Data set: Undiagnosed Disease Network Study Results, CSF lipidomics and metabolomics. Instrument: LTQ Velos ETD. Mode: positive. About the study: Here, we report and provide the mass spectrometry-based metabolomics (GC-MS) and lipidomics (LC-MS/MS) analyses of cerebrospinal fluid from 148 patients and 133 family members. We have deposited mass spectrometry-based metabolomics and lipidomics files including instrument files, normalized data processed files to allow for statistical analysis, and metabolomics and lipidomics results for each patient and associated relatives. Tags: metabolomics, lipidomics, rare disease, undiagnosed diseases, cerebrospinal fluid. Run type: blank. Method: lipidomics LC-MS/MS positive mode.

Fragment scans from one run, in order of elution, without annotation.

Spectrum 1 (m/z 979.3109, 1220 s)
(534.371, 132),(621.349, 103),(635.530, 118),(757.155, 212),(817.206, 999),(865.450, 83),(894.388, 163),(919.143, 43),(926.446, 304),(935.176, 89).

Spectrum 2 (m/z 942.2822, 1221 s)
(149.045, 171),(223.063, 247),(225.044, 166),(237.079, 892),(238.081, 412),(239.075, 351),(266.997, 339),(268.996, 201),(281.052, 168),(283.047, 214),(285.010, 198),(286.012, 152),(286.110, 126),(287.007, 211),(302.230, 116),(341.017, 463),(342.020, 245),(343.015, 585),(343.135, 121),(344.017, 253),(355.071, 557),(356.069, 575),(357.068, 999),(358.070, 200),(359.038, 252),(361.024, 202),(408.348, 115),(754.116, 117).

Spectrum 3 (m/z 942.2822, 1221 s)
(282.982, 46),(343.038, 46),(355.098, 143),(356.076, 132),(357.017, 201),(358.052, 88),(359.049, 67),(371.163, 66),(373.086, 68),(429.029, 203),(430.044, 246),(431.045, 503),(432.084, 223),(433.073, 174),(447.082, 85),(448.135, 41),(505.097, 45),(506.109, 46),(521.212, 43),(655.204, 45),(891.962, 177),(893.101, 999),(906.612, 53),(907.310, 245).

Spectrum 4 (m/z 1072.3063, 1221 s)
(281.076, 181),(341.066, 78),(355.057, 295),(356.118, 103),(372.020, 43),(429.227, 136),(430.101, 232),(444.999, 122),(446.085, 96),(503.115, 151),(504.168, 99),(800.002, 48),(1037.186, 274),(1038.169, 999).

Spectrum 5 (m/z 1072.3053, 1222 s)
(281.048, 98),(340.987, 81),(355.128, 515),(359.024, 41),(369.226, 48),(371.180, 134),(429.140, 254),(445.105, 61),(503.214, 299),(577.033, 104),(799.269, 58),(1034.679, 57),(1035.601, 107),(1037.111, 999),(1037.716, 82).

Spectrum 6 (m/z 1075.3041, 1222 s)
(268.973, 58),(280.988, 108),(282.717, 49),(325.061, 47),(342.988, 88),(355.091, 247),(356.121, 55),(357.095, 120),(357.989, 94),(371.247, 53),(372.205, 68),(373.085, 44),(428.880, 87),(431.087, 53),(445.197, 57),(446.074, 67),(503.189, 97),(504.073, 97),(504.959, 72),(506.030, 61),(576.905, 49),(580.054, 67),(1038.860, 196),(1040.158, 999),(1040.942, 47).

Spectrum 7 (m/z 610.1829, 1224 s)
(147.066, 65),(149.045, 129),(221.084, 341),(239.095, 69),(266.999, 141),(281.051, 234),(285.010, 177),(299.062, 107),(355.070, 999),(400.985, 163),(415.037, 104).

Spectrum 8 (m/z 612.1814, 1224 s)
(147.066, 88),(149.045, 183),(221.084, 379),(222.085, 105),(223.081, 149),(239.095, 85),(266.999, 127),(267.999, 56),(268.996, 106),(281.051, 204),(282.051, 86),(283.048, 157),(285.009, 157),(286.010, 66),(287.007, 122),(299.062, 93),(301.059, 82),(355.070, 592),(356.070, 377),(357.068, 999),(400.984, 58),(401.985, 59),(402.982, 206),(415.037, 44),(417.035, 137),(420.993, 41).

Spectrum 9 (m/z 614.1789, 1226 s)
(147.065, 90),(149.045, 174),(151.042, 85),(221.084, 267),(222.085, 131),(223.081, 304),(224.082, 66),(266.999, 67),(268.996, 157),(281.051, 101),(282.052, 84),(283.048, 205),(284.049, 72),(285.010, 70),(285.046, 63),(286.010, 80),(287.006, 174),(301.059, 123),(355.070, 191),(356.070, 274),(357.067, 999),(358.068, 471),(359.065, 636),(402.982, 140),(403.981, 88),(404.981, 146),(417.035, 79),(419.032, 104).

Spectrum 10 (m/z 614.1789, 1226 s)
(283.024, 54),(355.062, 180),(356.061, 277),(357.040, 999),(358.025, 499),(359.027, 634),(373.033, 55),(581.063, 123),(597.082, 80).

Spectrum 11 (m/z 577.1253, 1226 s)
(141.005, 58),(147.066, 218),(149.045, 422),(175.948, 63),(178.998, 75),(182.996, 55),(209.160, 68),(221.084, 999),(239.095, 213),(266.996, 220),(281.051, 588),(285.010, 250),(299.061, 231),(309.976, 61),(326.966, 154),(339.005, 59),(344.976, 107),(355.069, 457),(363.206, 69),(400.985, 630),(415.038, 211),(418.994, 99),(437.314, 64),(488.113, 71).

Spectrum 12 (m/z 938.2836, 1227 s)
(147.066, 49),(149.045, 156),(207.033, 60),(221.085, 107),(223.063, 105),(225.043, 127),(237.079, 630),(248.979, 71),(266.998, 217),(281.051, 353),(285.010, 266),(299.061, 204),(341.018, 580),(355.070, 999),(359.028, 268),(415.039, 63),(429.086, 96).

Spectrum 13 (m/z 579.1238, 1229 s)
(221.020, 999),(222.101, 323),(223.073, 287),(239.145, 41),(281.116, 223),(282.056, 219),(283.163, 231),(295.312, 70),(301.186, 121),(340.917, 49),(355.111, 505),(356.217, 249),(357.113, 569),(415.085, 211),(416.306, 219),(417.137, 695),(490.463, 70),(491.094, 468),(571.000, 46).

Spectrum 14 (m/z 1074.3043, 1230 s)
(248.859, 67),(250.157, 83),(253.136, 46),(270.010, 57),(283.029, 66),(284.917, 59),(286.009, 54),(299.011, 58),(341.055, 221),(341.841, 47),(355.149, 291),(356.175, 105),(357.069, 316),(371.173, 120),(414.974, 44),(429.147, 111),(430.032, 86),(431.086, 61),(445.193, 97),(446.060, 42),(447.166, 43),(505.171, 41),(727.331, 73),(878.363, 68),(1038.441, 455),(1039.326, 999).

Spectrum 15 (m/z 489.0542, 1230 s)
(147.066, 63),(149.045, 122),(400.985, 999),(418.996, 187),(489.055, 48).

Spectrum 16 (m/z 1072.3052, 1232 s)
(267.061, 56),(281.061, 67),(325.073, 47),(341.289, 146),(355.209, 478),(371.184, 56),(429.180, 151),(445.275, 225),(503.088, 313),(577.154, 69),(667.365, 69),(993.219, 43),(1034.895, 215),(1036.502, 280),(1037.261, 999).

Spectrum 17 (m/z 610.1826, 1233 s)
(147.066, 60),(149.045, 123),(221.084, 325),(239.095, 66),(266.999, 145),(281.051, 219),(285.010, 175),(299.062, 105),(355.070, 999),(400.985, 161),(415.037, 105).

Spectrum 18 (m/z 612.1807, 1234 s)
(147.066, 112),(149.045, 192),(221.084, 368),(222.084, 111),(223.081, 158),(239.095, 64),(266.999, 156),(267.999, 60),(268.997, 90),(281.051, 194),(282.051, 72),(283.048, 157),(285.009, 141),(286.009, 48),(287.007, 114),(299.062, 91),(301.058, 66),(355.070, 575),(356.070, 365),(357.067, 999),(400.982, 62),(401.985, 50),(402.982, 189),(417.035, 121).

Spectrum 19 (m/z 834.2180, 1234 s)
(727.148, 111),(799.181, 136),(801.149, 45),(815.654, 59),(817.119, 999).

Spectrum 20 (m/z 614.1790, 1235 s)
(147.066, 80),(149.045, 150),(151.042, 82),(221.085, 229),(222.085, 137),(223.081, 296),(224.082, 67),(266.998, 71),(268.996, 147),(281.051, 97),(282.051, 85),(283.048, 232),(284.047, 72),(285.009, 74),(285.044, 53),(286.009, 53),(287.007, 175),(301.059, 86),(355.071, 199),(356.070, 252),(357.068, 999),(358.068, 439),(359.066, 636),(402.984, 113),(403.984, 70),(404.980, 132),(417.037, 74),(419.032, 84).

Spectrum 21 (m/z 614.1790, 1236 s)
(283.082, 50),(355.031, 167),(356.081, 232),(357.032, 999),(358.053, 430),(359.010, 631),(373.041, 55),(581.142, 119),(597.037, 71).

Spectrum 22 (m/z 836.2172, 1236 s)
(729.128, 86),(787.233, 44),(801.298, 102),(803.255, 51),(818.218, 154),(819.203, 999).

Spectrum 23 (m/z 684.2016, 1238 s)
(147.066, 390),(149.045, 754),(167.056, 55),(207.032, 137),(221.084, 999),(225.043, 260),(239.095, 243),(266.998, 138),(281.051, 195),(285.010, 120),(299.062, 95),(341.018, 364),(355.070, 288),(359.028, 177),(400.985, 740),(418.995, 168),(475.003, 460).

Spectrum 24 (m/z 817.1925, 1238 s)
(281.111, 56),(371.159, 129),(385.244, 62),(429.256, 66),(469.280, 72),(535.157, 69),(594.943, 259),(623.110, 84),(681.405, 64),(682.255, 231),(697.090, 245),(710.571, 54),(711.186, 383),(727.178, 344),(729.034, 464),(730.094, 126),(732.253, 121),(732.888, 72),(734.587, 75),(743.424, 62),(757.557, 213),(759.061, 79),(759.678, 62),(768.526, 83),(785.099, 175),(799.115, 999),(800.366, 225),(801.181, 396).

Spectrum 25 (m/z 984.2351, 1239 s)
(787.172, 44),(859.187, 121),(876.940, 259),(933.139, 317),(947.856, 56),(949.106, 999).

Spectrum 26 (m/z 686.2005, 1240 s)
(147.066, 442),(149.045, 999),(151.041, 159),(167.055, 86),(207.031, 139),(221.084, 902),(222.085, 268),(223.081, 293),(225.043, 214),(239.095, 240),(267.000, 129),(281.050, 150),(282.977, 93),(285.011, 122),(341.019, 270),(342.018, 147),(343.018, 257),(355.073, 147),(357.069, 156),(361.029, 146),(400.947, 80),(400.981, 171),(401.982, 263),(402.983, 563),(420.995, 113),(474.998, 117),(476.005, 126),(477.000, 479).

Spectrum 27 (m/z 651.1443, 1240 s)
(147.066, 315),(149.045, 623),(207.032, 110),(221.084, 999),(225.043, 194),(239.095, 209),(266.999, 88),(281.051, 185),(285.009, 108),(299.062, 81),(341.017, 329),(355.070, 264),(359.028, 140),(400.985, 587),(418.995, 123),(475.003, 280).

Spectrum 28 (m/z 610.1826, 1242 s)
(147.065, 59),(149.045, 130),(221.084, 333),(239.095, 64),(266.999, 144),(281.051, 224),(285.009, 173),(299.062, 105),(355.070, 999),(400.984, 160),(415.036, 103).

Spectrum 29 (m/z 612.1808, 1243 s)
(147.065, 110),(149.045, 163),(151.042, 45),(221.084, 370),(222.085, 86),(223.080, 139),(239.095, 88),(241.091, 42),(266.999, 129),(267.999, 58),(268.996, 92),(281.051, 201),(282.051, 77),(283.048, 154),(285.009, 154),(286.009, 67),(287.007, 126),(299.061, 93),(300.062, 42),(301.058, 64),(355.070, 591),(356.070, 359),(357.067, 999),(400.981, 43),(401.984, 61),(402.982, 186),(417.034, 112),(491.051, 40).

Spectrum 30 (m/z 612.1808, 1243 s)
(221.116, 54),(283.125, 52),(355.088, 555),(356.065, 375),(357.064, 999),(371.198, 44),(373.129, 42),(579.140, 92),(595.091, 44).

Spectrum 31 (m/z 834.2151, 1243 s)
(267.009, 55),(281.096, 73),(341.010, 71),(355.083, 208),(371.056, 224),(429.127, 137),(445.084, 257),(503.085, 41),(519.121, 87),(697.192, 75),(746.035, 49),(785.200, 151),(799.169, 391),(801.117, 180),(816.315, 212),(817.210, 999).

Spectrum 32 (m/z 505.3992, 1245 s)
(90.951, 709),(103.091, 759),(104.939, 882),(109.928, 773),(148.833, 857),(180.101, 999),(188.084, 838),(199.038, 914),(275.344, 766),(276.941, 761),(324.293, 831),(389.009, 832),(454.331, 881),(470.370, 771),(472.126, 936),(489.433, 789).

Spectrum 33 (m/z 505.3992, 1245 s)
(221.173, 184),(223.034, 111),(269.213, 82),(281.081, 144),(282.035, 184),(283.081, 186),(343.207, 116),(371.309, 97),(373.241, 82),(375.301, 76),(385.190, 161),(387.023, 107),(388.909, 115),(416.986, 274),(419.808, 145),(420.980, 356),(423.739, 192),(445.362, 367),(446.473, 230),(447.481, 204),(448.206, 73),(463.521, 82),(470.117, 70),(487.360, 469),(488.235, 298),(489.209, 97),(491.939, 246),(497.077, 999).

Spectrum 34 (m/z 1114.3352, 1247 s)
(311.277, 119),(549.524, 247),(655.390, 176),(695.515, 285),(862.894, 186),(887.602, 151),(890.897, 181),(892.830, 162),(941.223, 123),(950.978, 171),(952.851, 315),(970.270, 212),(979.649, 190),(983.728, 193),(999.671, 123),(1026.360, 131),(1027.001, 999),(1027.851, 338),(1030.769, 436),(1052.553, 183),(1055.634, 277),(1057.566, 430),(1077.192, 287),(1079.560, 323),(1087.122, 167),(1095.797, 127),(1096.815, 485),(1097.717, 310).

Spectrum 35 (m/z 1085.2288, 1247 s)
(429.187, 222),(477.290, 155),(609.089, 358),(710.291, 141),(726.834, 205),(730.048, 156),(731.754, 191),(771.923, 256),(893.351, 142),(894.331, 357),(943.326, 409),(960.296, 167),(970.012, 293),(970.644, 262),(981.107, 191),(982.456, 236),(997.384, 235),(998.227, 411),(1001.220, 999),(1004.452, 138),(1026.093, 467),(1026.769, 212),(1027.411, 198),(1028.806, 151),(1042.092, 165),(1050.452, 185),(1068.811, 776),(1075.119, 166).

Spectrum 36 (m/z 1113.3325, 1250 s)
(401.306, 57),(668.947, 71),(706.487, 44),(867.524, 43),(891.079, 234),(893.906, 41),(936.794, 78),(937.431, 98),(940.432, 77),(950.948, 140),(953.431, 72),(973.464, 40),(1013.691, 55),(1025.000, 999),(1028.070, 127),(1028.786, 53),(1031.368, 72),(1053.214, 144),(1055.240, 54),(1069.355, 124),(1070.074, 45),(1074.902, 47),(1075.530, 78),(1077.270, 50),(1095.090, 219),(1095.828, 69),(1103.294, 54).

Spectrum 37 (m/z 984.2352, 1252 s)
(787.163, 52),(845.111, 67),(859.135, 60),(877.091, 160),(933.092, 337),(947.827, 72),(949.144, 999).

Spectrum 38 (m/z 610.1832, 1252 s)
(147.066, 83),(149.045, 162),(221.084, 390),(239.095, 85),(266.999, 206),(281.051, 262),(285.010, 242),(299.062, 123),(326.966, 41),(355.070, 999),(400.985, 206),(415.037, 103),(418.995, 42).

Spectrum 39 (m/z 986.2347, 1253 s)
(789.048, 63),(847.180, 66),(861.204, 52),(878.415, 61),(879.176, 180),(934.401, 76),(935.155, 319),(950.244, 153),(951.148, 999).

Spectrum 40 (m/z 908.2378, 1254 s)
(149.045, 75),(207.033, 52),(223.064, 178),(225.043, 98),(266.999, 215),(281.051, 410),(285.010, 245),(299.062, 190),(341.018, 421),(355.070, 999),(359.028, 192),(371.101, 47),(429.088, 114).

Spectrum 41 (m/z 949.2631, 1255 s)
(771.203, 61),(845.129, 282),(931.695, 68),(933.162, 999).

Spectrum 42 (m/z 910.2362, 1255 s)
(147.066, 56),(149.045, 143),(207.033, 80),(223.064, 268),(225.044, 144),(266.999, 251),(268.000, 91),(268.996, 88),(281.051, 492),(282.051, 174),(283.048, 172),(285.010, 329),(286.010, 100),(287.007, 96),(299.061, 235),(300.063, 87),(301.059, 78),(341.018, 413),(342.018, 215),(343.016, 242),(355.070, 999),(356.071, 477),(357.067, 554),(359.029, 213),(360.029, 102),(361.026, 93),(429.087, 90),(431.087, 97).

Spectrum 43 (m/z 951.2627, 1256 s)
(847.296, 223),(866.534, 64),(933.897, 97),(935.236, 999).

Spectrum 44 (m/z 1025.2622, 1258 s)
(460.909, 112),(835.066, 112),(847.201, 108),(862.922, 159),(919.123, 190),(921.181, 417),(922.464, 211),(934.521, 411),(935.268, 775),(936.977, 305),(938.002, 323),(939.416, 468),(940.338, 176),(941.050, 304),(962.161, 363),(964.804, 119),(965.892, 273),(966.945, 287),(967.556, 219),(983.494, 188),(985.732, 127),(989.192, 672),(989.992, 103),(996.008, 168),(1006.745, 457),(1007.658, 390),(1009.117, 999),(1009.872, 243).

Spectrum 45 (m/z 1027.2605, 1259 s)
(546.122, 146),(572.711, 121),(611.039, 159),(707.003, 225),(738.550, 196),(757.180, 129),(777.611, 157),(788.246, 136),(851.570, 172),(865.026, 279),(906.427, 156),(923.208, 324),(938.773, 222),(939.938, 380),(941.494, 529),(942.686, 999),(966.895, 256),(967.761, 489),(968.938, 122),(969.991, 272),(983.625, 342),(984.635, 136),(991.745, 131),(994.188, 591),(1008.447, 217),(1009.658, 369),(1010.801, 348),(1012.030, 351).

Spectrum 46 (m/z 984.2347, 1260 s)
(771.012, 147),(787.028, 260),(845.032, 162),(859.146, 70),(861.122, 61),(876.236, 143),(877.115, 647),(933.066, 472),(948.510, 246),(949.152, 999),(966.815, 83).

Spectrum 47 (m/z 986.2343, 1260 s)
(772.901, 62),(787.906, 44),(788.986, 170),(847.115, 109),(860.870, 72),(863.043, 78),(878.355, 173),(879.102, 514),(934.401, 74),(935.181, 316),(949.894, 66),(951.076, 999),(968.305, 58),(969.225, 77).

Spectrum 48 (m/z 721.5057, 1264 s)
(133.086, 765),(164.967, 154),(168.802, 141),(216.001, 149),(247.206, 266),(291.231, 337),(320.838, 146),(399.188, 136),(451.236, 134),(457.440, 151),(495.263, 481),(532.817, 173),(551.327, 999),(607.393, 724),(608.397, 192),(613.417, 152),(654.453, 171),(656.528, 163),(657.238, 159),(685.280, 169).

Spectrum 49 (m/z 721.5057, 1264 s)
(283.279, 183),(464.348, 119),(469.476, 209),(563.353, 80),(574.576, 253),(575.622, 93),(581.096, 84),(607.469, 110),(617.797, 103),(636.408, 780),(637.255, 272),(658.311, 94),(659.266, 124),(660.597, 220),(661.528, 492),(662.848, 231),(663.501, 999),(664.428, 140),(674.807, 116),(676.968, 88),(678.362, 82),(685.563, 172),(701.878, 89),(702.684, 82),(703.656, 525),(704.570, 374),(705.517, 957),(712.426, 96).

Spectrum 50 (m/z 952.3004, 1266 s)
(147.066, 78),(149.045, 177),(207.032, 96),(221.084, 134),(223.064, 127),(225.043, 171),(251.095, 58),(266.999, 246),(281.051, 441),(285.010, 314),(299.061, 215),(341.017, 654),(355.070, 999),(359.028, 305),(371.099, 41),(400.982, 47),(415.039, 81),(429.089, 131).

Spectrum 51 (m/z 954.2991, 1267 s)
(281.095, 52),(340.998, 58),(343.037, 49),(355.057, 277),(356.077, 134),(357.018, 166),(370.997, 70),(373.041, 44),(429.052, 469),(430.067, 269),(431.037, 358),(445.069, 56),(446.194, 40),(447.153, 41),(505.059, 47),(653.186, 62),(889.691, 80),(891.017, 999).
